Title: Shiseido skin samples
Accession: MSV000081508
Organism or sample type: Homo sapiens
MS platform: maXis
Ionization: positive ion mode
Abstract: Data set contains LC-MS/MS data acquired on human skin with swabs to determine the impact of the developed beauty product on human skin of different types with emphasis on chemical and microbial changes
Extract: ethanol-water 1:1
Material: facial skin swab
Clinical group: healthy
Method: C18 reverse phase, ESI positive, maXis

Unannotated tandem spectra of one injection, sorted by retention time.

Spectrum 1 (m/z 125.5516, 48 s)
87.028 ... 82%, 88.951 ... 54%, 99.002 ... 75%, 102.024 ... 60%, 115.004 ... 100%, 117.041 ... 80%

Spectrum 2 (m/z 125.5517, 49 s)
78.997 ... 25%, 87.027 ... 20%, 88.951 ... 32%, 96.031 ... 36%, 97.007 ... 34%, 99.008 ... 43%, 105.039 ... 100%, 106.979 ... 39%, 106.991 ... 61%, 113.997 ... 50%, 114.045 ... 39%, 115.001 ... 23%, 115.020 ... 34%, 117.043 ... 52%

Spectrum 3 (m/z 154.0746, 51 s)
96.033 ... 8%, 104.029 ... 1%, 105.038 ... 16%, 114.044 ... 11%, 115.006 ... 3%, 115.967 ... 1%, 125.001 ... 1%, 125.054 ... 7%, 133.018 ... 5%, 134.059 ... 7%, 135.066 ... 1%, 144.029 ... 4%, 151.029 ... 5%, 154.075 ... 100%

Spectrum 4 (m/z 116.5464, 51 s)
96.001 ... 30%, 97.030 ... 29%, 99.080 ... 9%, 100.078 ... 22%, 105.039 ... 85%, 107.032 ... 11%, 107.951 ... 23%, 114.046 ... 100%, 115.006 ... 57%

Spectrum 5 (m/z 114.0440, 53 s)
87.028 ... 37%, 96.035 ... 63%, 97.008 ... 30%, 105.038 ... 100%, 114.044 ... 91%

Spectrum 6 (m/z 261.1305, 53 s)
115.009 ... 2%, 191.062 ... 8%, 192.063 ... 2%, 203.077 ... 3%, 209.067 ... 11%, 210.074 ... 2%, 218.071 ... 2%, 219.054 ... 10%, 220.059 ... 2%, 226.126 ... 2%, 237.066 ... 13%, 239.068 ... 2%, 248.944 ... 3%, 261.131 ... 100%

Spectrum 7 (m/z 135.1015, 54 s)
77.057 ... 47%, 106.964 ... 17%, 113.963 ... 23%, 114.042 ... 22%, 116.024 ... 29%, 117.093 ... 87%, 118.094 ... 31%, 131.978 ... 26%, 135.099 ... 100%

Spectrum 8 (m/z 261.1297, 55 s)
134.021 ... 2%, 173.045 ... 3%, 207.062 ... 2%, 209.066 ... 2%, 219.053 ... 10%, 220.057 ... 1%, 224.949 ... 1%, 234.947 ... 1%, 237.064 ... 15%, 238.056 ... 1%, 238.086 ... 1%, 239.019 ... 2%, 243.135 ... 5%, 261.130 ... 100%

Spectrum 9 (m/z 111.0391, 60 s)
79.020 ... 56%, 88.020 ... 100%, 91.025 ... 45%, 97.031 ... 52%

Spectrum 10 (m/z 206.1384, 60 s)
155.062 ... 27%, 165.034 ... 18%, 170.117 ... 24%, 176.070 ... 21%, 181.080 ... 21%, 186.963 ... 15%, 187.002 ... 15%, 188.128 ... 21%, 188.984 ... 20%, 189.079 ... 20%, 202.944 ... 19%, 206.136 ... 100%

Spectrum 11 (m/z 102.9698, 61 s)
84.959 ... 100%, 88.124 ... 9%, 97.027 ... 28%, 102.969 ... 23%

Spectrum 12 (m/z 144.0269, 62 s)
84.960 ... 100%, 88.980 ... 28%, 120.984 ... 27%, 124.981 ... 32%, 125.986 ... 50%, 126.007 ... 21%, 126.999 ... 43%, 133.979 ... 68%, 135.020 ... 45%, 138.990 ... 42%, 144.027 ... 72%

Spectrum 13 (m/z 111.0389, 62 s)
79.013 ... 50%, 88.025 ... 99%, 99.011 ... 100%

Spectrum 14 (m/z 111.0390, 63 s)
82.109 ... 10%, 88.025 ... 38%, 89.022 ... 44%, 94.042 ... 27%, 97.031 ... 100%, 99.013 ... 25%

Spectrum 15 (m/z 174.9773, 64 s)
105.039 ... 38%, 106.987 ... 5%, 114.045 ... 19%, 116.974 ... 8%, 125.003 ... 7%, 134.061 ... 12%, 141.953 ... 7%, 145.088 ... 8%, 154.056 ... 38%, 154.077 ... 100%, 154.106 ... 11%, 155.063 ... 15%, 156.959 ... 15%, 158.004 ... 6%

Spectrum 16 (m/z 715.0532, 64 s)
334.860 ... 26%, 388.974 ... 25%, 393.816 ... 28%, 441.290 ... 24%, 446.866 ... 88%, 464.877 ... 39%, 466.959 ... 71%, 482.884 ... 45%, 484.973 ... 43%, 498.607 ... 33%, 575.076 ... 26%, 580.954 ... 100%, 581.957 ... 52%, 638.243 ... 26%

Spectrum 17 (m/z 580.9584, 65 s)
314.853 ... 43%, 332.880 ... 35%, 356.814 ... 55%, 392.836 ... 71%, 410.830 ... 57%, 413.795 ... 37%, 428.858 ... 71%, 431.772 ... 41%, 446.863 ... 39%, 464.868 ... 51%, 482.899 ... 41%, 484.976 ... 59%, 494.828 ... 40%, 580.959 ... 100%

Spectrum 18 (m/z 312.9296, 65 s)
172.141 ... 35%, 219.081 ... 41%, 221.099 ... 48%, 236.894 ... 36%, 258.897 ... 91%, 267.064 ... 39%, 276.906 ... 100%, 277.911 ... 47%, 294.915 ... 100%, 296.871 ... 31%, 296.903 ... 50%, 304.023 ... 33%, 311.191 ... 32%, 312.928 ... 63%

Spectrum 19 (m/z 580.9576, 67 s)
314.859 ... 47%, 338.896 ... 21%, 353.840 ... 36%, 356.812 ... 59%, 376.372 ... 22%, 386.893 ... 28%, 392.833 ... 53%, 410.835 ... 29%, 427.866 ... 23%, 428.860 ... 77%, 446.862 ... 100%, 448.864 ... 48%, 542.666 ... 23%, 580.958 ... 58%

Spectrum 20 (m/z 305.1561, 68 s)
171.062 ... 10%, 211.068 ... 15%, 211.124 ... 6%, 213.877 ... 7%, 230.929 ... 8%, 232.925 ... 6%, 237.064 ... 14%, 265.902 ... 7%, 269.926 ... 7%, 269.951 ... 6%, 270.917 ... 6%, 280.965 ... 9%, 303.117 ... 7%, 305.159 ... 100%

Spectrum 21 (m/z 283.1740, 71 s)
185.903 ... 49%, 192.069 ... 79%, 234.903 ... 64%, 239.156 ... 59%, 239.937 ... 58%, 242.898 ... 100%, 246.932 ... 73%, 248.942 ... 54%, 253.098 ... 53%, 260.027 ... 81%, 264.903 ... 63%, 265.898 ... 60%, 271.914 ... 86%, 283.172 ... 70%

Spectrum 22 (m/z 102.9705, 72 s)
84.959 ... 100%, 88.023 ... 17%, 90.022 ... 28%, 102.972 ... 19%

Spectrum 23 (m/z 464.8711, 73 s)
307.096 ... 24%, 314.851 ... 36%, 368.887 ... 67%, 370.914 ... 30%, 374.807 ... 27%, 386.896 ... 45%, 392.833 ... 33%, 393.821 ... 26%, 394.839 ... 31%, 428.844 ... 34%, 438.495 ... 34%, 446.871 ... 54%, 448.877 ... 28%, 464.875 ... 100%

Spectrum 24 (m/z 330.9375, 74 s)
149.058 ... 26%, 170.931 ... 19%, 195.061 ... 29%, 220.049 ... 25%, 258.897 ... 61%, 276.908 ... 73%, 277.909 ... 25%, 294.924 ... 79%, 295.915 ... 31%, 299.903 ... 24%, 303.961 ... 34%, 305.124 ... 20%, 312.860 ... 20%, 312.932 ... 100%

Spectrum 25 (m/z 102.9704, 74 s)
79.021 ... 36%, 84.960 ... 100%, 88.024 ... 15%, 97.028 ... 16%, 102.970 ... 50%

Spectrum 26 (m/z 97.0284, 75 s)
78.995 ... 100%, 95.014 ... 96%

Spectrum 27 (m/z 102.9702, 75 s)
84.961 ... 100%, 88.021 ... 8%, 94.120 ... 3%, 97.030 ... 17%, 99.959 ... 4%, 102.973 ... 23%

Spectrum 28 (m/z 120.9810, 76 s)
79.017 ... 5%, 84.960 ... 100%, 84.982 ... 6%, 102.970 ... 49%, 120.980 ... 24%

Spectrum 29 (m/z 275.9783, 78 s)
193.990 ... 18%, 194.915 ... 17%, 198.958 ... 16%, 203.041 ... 27%, 209.069 ... 19%, 212.920 ... 33%, 230.929 ... 97%, 234.950 ... 60%, 237.068 ... 20%, 238.896 ... 19%, 252.963 ... 60%, 257.054 ... 19%, 257.970 ... 21%, 266.951 ... 100%

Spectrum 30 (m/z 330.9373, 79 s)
146.085 ... 26%, 243.904 ... 35%, 258.901 ... 44%, 266.853 ... 26%, 294.889 ... 30%, 294.921 ... 58%, 303.091 ... 34%, 308.911 ... 26%, 310.922 ... 37%, 312.931 ... 100%, 313.923 ... 40%, 313.975 ... 25%, 329.201 ... 29%, 330.937 ... 28%

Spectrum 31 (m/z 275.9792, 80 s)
137.018 ... 27%, 157.096 ... 38%, 194.902 ... 29%, 221.922 ... 61%, 230.931 ... 43%, 231.931 ... 35%, 234.953 ... 83%, 235.953 ... 27%, 239.052 ... 26%, 248.939 ... 100%, 252.964 ... 51%, 257.042 ... 27%, 257.970 ... 81%, 258.992 ... 49%

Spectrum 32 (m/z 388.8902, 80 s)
132.999 ... 34%, 273.845 ... 31%, 293.110 ... 44%, 297.895 ... 37%, 299.839 ... 38%, 315.882 ... 50%, 324.192 ... 34%, 338.884 ... 46%, 348.212 ... 38%, 350.871 ... 100%, 359.958 ... 32%, 369.834 ... 42%, 372.887 ... 35%, 388.886 ... 42%

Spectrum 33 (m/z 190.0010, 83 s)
84.958 ... 30%, 100.038 ... 20%, 120.981 ... 18%, 125.988 ... 18%, 134.955 ... 14%, 138.995 ... 37%, 143.107 ... 23%, 143.995 ... 41%, 145.001 ... 17%, 146.026 ... 15%, 148.045 ... 27%, 152.951 ... 52%, 162.009 ... 100%, 170.963 ... 36%

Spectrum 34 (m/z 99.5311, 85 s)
79.020 ... 100%, 88.026 ... 90%, 97.027 ... 95%

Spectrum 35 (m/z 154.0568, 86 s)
96.035 ... 4%, 106.992 ... 11%, 118.994 ... 2%, 119.037 ... 4%, 125.001 ... 5%, 127.011 ... 3%, 132.045 ... 16%, 141.042 ... 8%, 142.984 ... 8%, 144.029 ... 3%, 145.016 ... 2%, 154.057 ... 100%

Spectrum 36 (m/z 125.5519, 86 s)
84.958 ... 16%, 88.952 ... 62%, 97.007 ... 100%, 99.000 ... 24%, 102.970 ... 50%, 106.939 ... 30%, 106.966 ... 17%, 117.016 ... 24%

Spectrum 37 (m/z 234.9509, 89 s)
115.007 ... 13%, 171.048 ... 11%, 191.062 ... 29%, 198.936 ... 15%, 200.893 ... 13%, 201.922 ... 14%, 204.086 ... 11%, 207.059 ... 21%, 209.068 ... 12%, 216.948 ... 19%, 219.059 ... 32%, 219.095 ... 12%, 231.087 ... 13%, 234.954 ... 100%

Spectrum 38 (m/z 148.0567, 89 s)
84.960 ... 37%, 92.958 ... 18%, 100.995 ... 12%, 115.011 ... 11%, 126.056 ... 4%, 129.021 ... 16%, 130.022 ... 10%, 133.982 ... 15%, 139.051 ... 100%, 148.059 ... 69%

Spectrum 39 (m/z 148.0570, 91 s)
84.958 ... 21%, 102.996 ... 13%, 104.030 ... 32%, 106.041 ... 19%, 117.040 ... 15%, 121.033 ... 13%, 126.043 ... 30%, 130.011 ... 11%, 130.026 ... 15%, 133.017 ... 21%, 135.048 ... 23%, 138.993 ... 11%, 139.052 ... 100%, 148.056 ... 70%

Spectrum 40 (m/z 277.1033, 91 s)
145.015 ... 11%, 194.905 ... 10%, 198.926 ... 10%, 212.917 ... 22%, 215.902 ... 9%, 234.952 ... 18%, 237.056 ... 12%, 248.939 ... 26%, 251.082 ... 16%, 251.910 ... 9%, 252.961 ... 13%, 257.968 ... 13%, 266.958 ... 14%, 277.102 ... 100%

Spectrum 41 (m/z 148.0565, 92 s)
96.995 ... 24%, 114.043 ... 27%, 119.011 ... 6%, 126.149 ... 8%, 128.968 ... 26%, 129.960 ... 21%, 139.012 ... 29%, 139.052 ... 100%, 148.056 ... 60%

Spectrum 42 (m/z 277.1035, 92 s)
206.885 ... 5%, 230.910 ... 6%, 230.931 ... 10%, 235.952 ... 5%, 237.072 ... 11%, 240.934 ... 13%, 248.931 ... 7%, 252.961 ... 14%, 257.966 ... 14%, 258.926 ... 7%, 260.915 ... 5%, 266.951 ... 22%, 268.950 ... 5%, 277.105 ... 100%

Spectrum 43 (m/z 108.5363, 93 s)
87.004 ... 98%, 91.030 ... 100%, 97.030 ... 79%, 100.854 ... 47%

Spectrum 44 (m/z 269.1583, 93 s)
101.065 ... 15%, 103.088 ... 14%, 109.059 ... 16%, 145.082 ... 24%, 163.125 ... 13%, 198.934 ... 18%, 207.118 ... 19%, 216.939 ... 49%, 222.933 ... 12%, 225.146 ... 12%, 234.952 ... 100%, 250.938 ... 12%, 252.962 ... 60%, 261.025 ... 16%

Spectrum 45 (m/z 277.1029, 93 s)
181.043 ... 7%, 194.910 ... 10%, 199.946 ... 5%, 213.966 ... 6%, 230.940 ... 8%, 234.951 ... 18%, 251.068 ... 6%, 252.943 ... 6%, 252.968 ... 5%, 253.003 ... 7%, 266.952 ... 9%, 267.940 ... 5%, 275.141 ... 6%, 277.103 ... 100%

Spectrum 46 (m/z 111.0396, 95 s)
75.945 ... 90%, 88.023 ... 93%, 90.068 ... 19%, 99.012 ... 100%

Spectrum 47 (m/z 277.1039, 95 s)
165.019 ... 7%, 207.053 ... 7%, 212.913 ... 8%, 230.933 ... 15%, 234.950 ... 16%, 248.951 ... 12%, 248.983 ... 6%, 251.088 ... 6%, 252.959 ... 12%, 257.969 ... 10%, 258.929 ... 7%, 258.961 ... 7%, 266.951 ... 8%, 277.105 ... 100%

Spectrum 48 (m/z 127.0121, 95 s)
84.978 ... 7%, 105.041 ... 84%, 108.985 ... 25%, 114.039 ... 100%, 117.048 ... 38%, 120.979 ... 20%, 124.039 ... 61%

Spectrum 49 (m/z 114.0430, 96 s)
102.987 ... 100%, 105.039 ... 16%, 114.043 ... 61%

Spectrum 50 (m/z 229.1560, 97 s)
110.973 ... 78%, 116.070 ... 24%, 123.085 ... 64%, 170.953 ... 77%, 184.048 ... 90%, 200.952 ... 84%, 206.973 ... 48%, 213.013 ... 100%

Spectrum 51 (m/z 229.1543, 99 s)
86.098 ... 56%, 93.066 ... 36%, 116.072 ... 52%, 132.094 ... 53%, 161.004 ... 36%, 211.928 ... 38%, 212.058 ... 57%, 212.921 ... 30%, 229.152 ... 100%

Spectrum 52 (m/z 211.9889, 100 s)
89.058 ... 44%, 97.993 ... 40%, 142.986 ... 19%, 162.005 ... 20%, 163.964 ... 15%, 188.972 ... 22%, 193.998 ... 25%, 195.060 ... 16%, 195.122 ... 100%, 200.943 ... 24%, 201.941 ... 26%, 207.058 ... 20%, 208.073 ... 3%

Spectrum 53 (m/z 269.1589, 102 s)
145.083 ... 20%, 188.976 ... 26%, 195.182 ... 15%, 214.922 ... 39%, 216.942 ... 59%, 224.895 ... 20%, 230.932 ... 37%, 234.949 ... 100%, 237.016 ... 23%, 239.067 ... 16%, 249.937 ... 28%, 252.957 ... 74%, 253.991 ... 26%, 269.158 ... 53%

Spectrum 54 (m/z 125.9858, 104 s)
84.963 ... 35%, 102.969 ... 87%, 105.037 ... 81%, 106.990 ... 100%, 115.007 ... 38%, 123.039 ... 17%

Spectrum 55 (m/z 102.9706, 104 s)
79.016 ... 23%, 81.014 ... 22%, 84.961 ... 100%, 88.024 ... 86%, 90.020 ... 12%, 97.031 ... 32%, 100.033 ... 32%, 102.971 ... 63%

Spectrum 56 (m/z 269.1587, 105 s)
89.061 ... 29%, 101.060 ... 17%, 133.087 ... 40%, 176.892 ... 14%, 216.946 ... 16%, 230.931 ... 12%, 232.933 ... 12%, 234.000 ... 14%, 234.953 ... 54%, 240.947 ... 11%, 250.944 ... 32%, 251.928 ... 15%, 252.961 ... 66%, 269.162 ... 100%

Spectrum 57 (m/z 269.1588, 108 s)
107.072 ... 11%, 133.087 ... 23%, 145.085 ... 42%, 151.101 ... 22%, 176.902 ... 10%, 191.053 ... 10%, 194.904 ... 10%, 216.940 ... 13%, 234.951 ... 67%, 235.114 ... 10%, 245.103 ... 11%, 252.965 ... 55%, 259.900 ... 14%, 269.159 ... 100%

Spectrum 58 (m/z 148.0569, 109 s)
84.963 ... 9%, 86.019 ... 4%, 95.025 ... 13%, 100.992 ... 4%, 112.981 ... 4%, 113.030 ... 6%, 115.980 ... 4%, 117.034 ... 3%, 126.044 ... 20%, 130.008 ... 6%, 139.051 ... 100%, 140.053 ... 8%, 145.021 ... 11%, 148.057 ... 46%

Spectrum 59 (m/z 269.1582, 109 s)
87.041 ... 15%, 89.058 ... 22%, 101.060 ... 29%, 133.086 ... 22%, 145.086 ... 44%, 207.129 ... 13%, 208.129 ... 15%, 234.951 ... 100%, 239.151 ... 50%, 250.937 ... 22%, 252.968 ... 23%, 261.927 ... 13%, 267.077 ... 17%, 269.161 ... 30%

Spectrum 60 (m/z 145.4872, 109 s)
84.962 ... 26%, 85.962 ... 32%, 92.956 ... 26%, 94.008 ... 29%, 96.993 ... 20%, 110.007 ... 21%, 120.980 ... 28%, 124.979 ... 58%, 128.017 ... 19%, 129.108 ... 19%, 133.979 ... 100%, 138.032 ... 27%, 139.051 ... 58%, 142.982 ... 83%

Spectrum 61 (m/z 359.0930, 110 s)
240.152 ... 28%, 244.860 ... 28%, 260.911 ... 36%, 263.109 ... 100%, 263.140 ... 28%, 272.885 ... 34%, 302.988 ... 31%, 306.897 ... 27%, 312.876 ... 29%, 321.883 ... 34%, 331.218 ... 51%, 331.906 ... 30%, 333.255 ... 30%, 338.869 ... 27%

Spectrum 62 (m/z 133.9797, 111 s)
89.059 ... 53%, 106.971 ... 44%, 107.074 ... 28%, 115.969 ... 25%, 117.089 ... 35%, 120.939 ... 17%, 133.980 ... 100%

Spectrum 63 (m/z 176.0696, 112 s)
87.040 ... 2%, 125.995 ... 4%, 132.040 ... 4%, 138.970 ... 3%, 141.048 ... 2%, 154.058 ... 23%, 154.195 ... 1%, 156.972 ... 7%, 157.003 ... 2%, 158.008 ... 7%, 163.968 ... 3%, 176.070 ... 100%

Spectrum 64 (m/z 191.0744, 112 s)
125.989 ... 8%, 132.045 ... 8%, 138.045 ... 14%, 143.998 ... 25%, 144.070 ... 11%, 156.962 ... 15%, 160.054 ... 17%, 162.000 ... 7%, 169.061 ... 35%, 170.966 ... 1%, 174.003 ... 5%, 174.972 ... 16%, 181.038 ... 12%, 191.075 ... 100%

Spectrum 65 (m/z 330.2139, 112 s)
107.072 ... 14%, 133.084 ... 14%, 157.089 ... 14%, 221.929 ... 13%, 253.865 ... 16%, 254.883 ... 14%, 258.894 ... 13%, 263.902 ... 13%, 276.908 ... 12%, 294.915 ... 35%, 312.928 ... 40%, 313.187 ... 100%, 313.923 ... 16%, 314.187 ... 31%

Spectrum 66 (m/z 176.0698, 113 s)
106.991 ... 5%, 116.974 ... 4%, 117.043 ... 1%, 119.036 ... 5%, 122.948 ... 3%, 125.001 ... 5%, 132.044 ... 8%, 154.057 ... 33%, 154.139 ... 3%, 156.021 ... 1%, 156.973 ... 2%, 158.005 ... 9%, 158.966 ... 6%, 176.070 ... 100%

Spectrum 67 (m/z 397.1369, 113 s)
189.043 ... 3%, 207.051 ... 4%, 219.053 ... 3%, 245.066 ... 2%, 263.076 ... 5%, 283.894 ... 2%, 307.109 ... 12%, 351.133 ... 100%, 352.138 ... 15%, 353.145 ... 3%, 397.137 ... 3%

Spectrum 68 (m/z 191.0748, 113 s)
84.959 ... 7%, 120.978 ... 8%, 125.990 ... 10%, 132.041 ... 9%, 144.000 ... 24%, 151.030 ... 7%, 153.951 ... 6%, 162.008 ... 34%, 166.984 ... 7%, 174.972 ... 24%, 175.100 ... 6%, 178.954 ... 8%, 181.041 ... 7%, 191.075 ... 100%

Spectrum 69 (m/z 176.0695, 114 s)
86.017 ... 2%, 87.047 ... 2%, 101.024 ... 5%, 118.940 ... 1%, 125.004 ... 3%, 132.042 ... 3%, 137.012 ... 2%, 138.963 ... 3%, 141.049 ... 2%, 154.056 ... 33%, 156.972 ... 6%, 158.004 ... 4%, 171.031 ... 2%, 176.070 ... 100%

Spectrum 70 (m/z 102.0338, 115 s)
84.959 ... 100%, 85.481 ... 3%, 87.554 ... 5%, 88.023 ... 49%, 89.327 ... 4%, 90.525 ... 29%, 94.740 ... 3%, 97.030 ... 44%, 99.530 ... 57%

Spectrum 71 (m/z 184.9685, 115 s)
96.995 ... 19%, 130.965 ... 13%, 133.978 ... 22%, 138.988 ... 14%, 140.108 ... 28%, 143.997 ... 25%, 154.960 ... 17%, 160.971 ... 24%, 161.098 ... 15%, 161.999 ... 20%, 166.961 ... 28%, 166.992 ... 21%, 174.998 ... 21%, 184.968 ... 100%

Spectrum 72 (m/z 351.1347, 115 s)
171.034 ... 31%, 175.935 ... 33%, 177.006 ... 38%, 219.055 ... 90%, 230.940 ... 34%, 237.068 ... 66%, 237.206 ... 34%, 255.047 ... 36%, 270.934 ... 37%, 273.063 ... 44%, 307.108 ... 46%, 331.942 ... 31%, 349.185 ... 100%, 349.221 ... 38%

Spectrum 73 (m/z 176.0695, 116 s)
100.992 ... 2%, 113.966 ... 1%, 125.000 ... 1%, 132.046 ... 5%, 137.010 ... 1%, 138.960 ... 1%, 141.048 ... 3%, 144.026 ... 1%, 145.015 ... 2%, 145.048 ... 1%, 154.057 ... 17%, 156.965 ... 3%, 163.031 ... 2%, 176.070 ... 100%

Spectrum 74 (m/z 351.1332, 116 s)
157.085 ... 9%, 193.032 ... 9%, 219.057 ... 10%, 223.037 ... 12%, 245.070 ... 11%, 255.043 ... 9%, 263.078 ... 16%, 307.087 ... 9%, 307.113 ... 20%, 317.919 ... 10%, 322.376 ... 9%, 333.016 ... 11%, 349.146 ... 10%, 351.135 ... 100%

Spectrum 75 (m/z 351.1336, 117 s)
119.057 ... 6%, 139.032 ... 6%, 175.032 ... 8%, 189.042 ... 8%, 211.876 ... 6%, 219.052 ... 11%, 255.043 ... 8%, 286.176 ... 6%, 290.891 ... 8%, 297.902 ... 6%, 307.101 ... 8%, 349.144 ... 9%, 349.184 ... 30%, 351.135 ... 100%

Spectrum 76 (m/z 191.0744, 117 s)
84.958 ... 5%, 110.029 ... 7%, 115.073 ... 5%, 125.039 ... 5%, 132.042 ... 6%, 136.024 ... 6%, 138.041 ... 7%, 156.962 ... 5%, 160.056 ... 13%, 162.006 ... 24%, 166.986 ... 4%, 169.064 ... 19%, 174.987 ... 13%, 191.075 ... 100%

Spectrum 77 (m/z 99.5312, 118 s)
88.022 ... 100%, 97.008 ... 30%, 97.028 ... 36%

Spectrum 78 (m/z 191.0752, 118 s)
123.044 ... 7%, 138.043 ... 14%, 143.994 ... 9%, 147.050 ... 12%, 154.943 ... 5%, 160.058 ... 17%, 165.932 ... 5%, 168.965 ... 5%, 172.996 ... 4%, 173.066 ... 4%, 174.974 ... 10%, 174.995 ... 4%, 183.019 ... 4%, 191.077 ... 100%

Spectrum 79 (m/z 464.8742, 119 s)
303.373 ... 20%, 314.857 ... 31%, 351.135 ... 100%, 368.885 ... 40%, 373.111 ... 37%, 392.842 ... 34%, 404.916 ... 25%, 405.847 ... 20%, 410.838 ... 21%, 428.848 ... 61%, 446.862 ... 56%, 447.864 ... 20%, 448.850 ... 22%, 464.871 ... 47%

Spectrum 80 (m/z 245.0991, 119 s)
199.152 ... 7%, 221.067 ... 11%, 245.099 ... 100%

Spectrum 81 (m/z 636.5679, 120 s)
154.057 ... 6%, 176.070 ... 100%, 177.073 ... 18%, 219.051 ... 7%, 237.062 ... 6%, 263.086 ... 7%, 291.085 ... 7%, 351.127 ... 11%, 416.276 ... 8%, 474.830 ... 7%, 493.480 ... 7%, 553.746 ... 6%, 601.244 ... 9%, 634.302 ... 9%

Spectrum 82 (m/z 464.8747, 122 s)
307.111 ... 37%, 314.858 ... 26%, 324.856 ... 31%, 350.872 ... 44%, 351.129 ... 74%, 368.882 ... 29%, 373.117 ... 100%, 392.837 ... 50%, 410.830 ... 38%, 412.841 ... 28%, 428.845 ... 69%, 446.863 ... 74%, 447.868 ... 28%, 464.880 ... 41%

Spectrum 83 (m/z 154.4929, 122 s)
112.031 ... 100%, 135.949 ... 64%

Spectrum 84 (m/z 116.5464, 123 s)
99.362 ... 30%, 99.457 ... 22%, 105.541 ... 50%, 114.042 ... 100%

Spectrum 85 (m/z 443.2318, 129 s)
89.060 ... 3%, 158.116 ... 4%, 161.065 ... 100%, 162.066 ... 5%, 189.041 ... 2%, 270.863 ... 3%, 277.093 ... 3%, 283.171 ... 2%, 302.149 ... 36%, 303.149 ... 2%, 338.946 ... 2%, 352.131 ... 3%, 381.085 ... 3%, 395.150 ... 2%

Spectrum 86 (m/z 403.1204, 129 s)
89.061 ... 5%, 175.053 ... 12%, 193.061 ... 12%, 284.176 ... 7%, 286.840 ... 7%, 298.340 ... 5%, 307.134 ... 100%, 308.134 ... 6%, 325.115 ... 6%, 336.896 ... 6%, 371.207 ... 5%, 381.116 ... 5%, 387.036 ... 6%, 387.222 ... 9%

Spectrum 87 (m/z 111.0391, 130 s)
74.976 ... 56%, 79.018 ... 49%, 88.025 ... 100%, 96.925 ... 47%, 97.036 ... 34%, 97.090 ... 28%, 108.021 ... 72%, 109.038 ... 64%

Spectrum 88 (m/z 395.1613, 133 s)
198.086 ... 4%, 199.087 ... 3%, 235.097 ... 3%, 242.902 ... 3%, 247.892 ... 3%, 251.077 ... 5%, 263.076 ... 7%, 290.889 ... 3%, 307.101 ... 11%, 314.846 ... 6%, 336.889 ... 3%, 351.134 ... 6%, 352.137 ... 3%, 395.162 ... 100%

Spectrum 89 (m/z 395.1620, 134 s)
107.049 ... 4%, 233.077 ... 3%, 261.105 ... 4%, 263.079 ... 4%, 307.111 ... 7%, 308.794 ... 4%, 325.390 ... 3%, 329.884 ... 4%, 333.871 ... 4%, 347.009 ... 4%, 351.133 ... 14%, 374.889 ... 3%, 376.889 ... 5%, 395.163 ... 100%

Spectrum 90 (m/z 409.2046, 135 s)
163.034 ... 7%, 237.066 ... 7%, 275.083 ... 7%, 296.849 ... 14%, 332.905 ... 7%, 350.866 ... 6%, 363.133 ... 17%, 364.133 ... 7%, 369.877 ... 6%, 389.891 ... 8%, 392.908 ... 7%, 392.957 ... 10%, 407.655 ... 6%, 409.203 ... 100%

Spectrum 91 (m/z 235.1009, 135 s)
123.036 ... 2%, 160.055 ... 3%, 175.031 ... 2%, 182.066 ... 8%, 186.047 ... 2%, 191.071 ... 2%, 198.921 ... 1%, 207.058 ... 2%, 209.075 ... 1%, 213.088 ... 9%, 216.940 ... 5%, 219.051 ... 2%, 226.092 ... 2%, 235.101 ... 100%
